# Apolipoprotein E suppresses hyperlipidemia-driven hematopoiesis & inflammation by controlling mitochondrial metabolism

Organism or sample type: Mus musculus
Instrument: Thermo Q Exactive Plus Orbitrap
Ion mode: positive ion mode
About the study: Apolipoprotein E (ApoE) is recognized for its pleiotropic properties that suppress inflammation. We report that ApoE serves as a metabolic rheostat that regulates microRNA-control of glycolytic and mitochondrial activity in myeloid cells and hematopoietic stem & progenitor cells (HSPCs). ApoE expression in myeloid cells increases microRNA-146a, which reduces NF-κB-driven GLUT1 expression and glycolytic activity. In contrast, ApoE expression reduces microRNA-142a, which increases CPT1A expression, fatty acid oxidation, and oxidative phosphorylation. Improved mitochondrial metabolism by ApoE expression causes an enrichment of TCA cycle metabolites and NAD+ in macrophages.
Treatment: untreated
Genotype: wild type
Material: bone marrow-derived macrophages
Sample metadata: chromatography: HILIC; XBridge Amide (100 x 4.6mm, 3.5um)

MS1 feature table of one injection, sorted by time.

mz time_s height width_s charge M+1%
234.0269 513 1.0e5 13 - -
167.0314 513 1.0e5 8 - -
279.0930 513 1.0e5 66 - -
336.0126 513 9.3e4 10 - -
386.1235 513 9.2e4 15 - -
80.0494 513 8.9e4 23 - -
102.0911 513 8.3e4 25 - -
194.0786 513 8.1e4 18 - -
314.1384 513 7.5e4 8 - -
226.0730 513 7.4e4 17 - -
150.1124 513 7.2e4 17 - -
208.1621 513 6.7e4 18 - -
297.9903 513 5.6e4 18 - -
241.1032 514 2.4e5 13 - -
335.1057 514 1.9e5 12 - -
359.1237 514 1.9e5 18 - -
245.1492 514 1.5e5 17 - -
118.0391 514 1.3e5 15 - -
111.0916 514 9.9e4 52 - -
283.1222 514 9.5e4 18 - -
315.0860 514 9.3e4 12 - -
244.0530 514 9.2e4 13 - -
133.9824 514 8.4e4 7 - -
82.0263 514 7.2e4 49 - -
265.1263 516 3.3e5 10 - -
106.0456 516 2.8e5 54 - -
265.1240 516 2.2e5 12 - -
267.1271 516 1.5e5 8 - -
295.0361 516 1.5e5 12 - -
260.0272 516 9.0e4 18 - -
66.2768 516 9.0e4 10 - -
98.9749 516 7.8e4 24 - -
141.0656 516 7.1e4 8 - -
81.9878 518 1.2e6 20 - -
243.1007 518 1.1e6 8 - -
294.1543 518 7.2e5 15 1 14
193.9979 518 7.1e5 30 - -
158.1651 518 5.2e5 22 - -
168.0436 518 4.6e5 12 - -
129.1385 518 4.1e5 22 - -
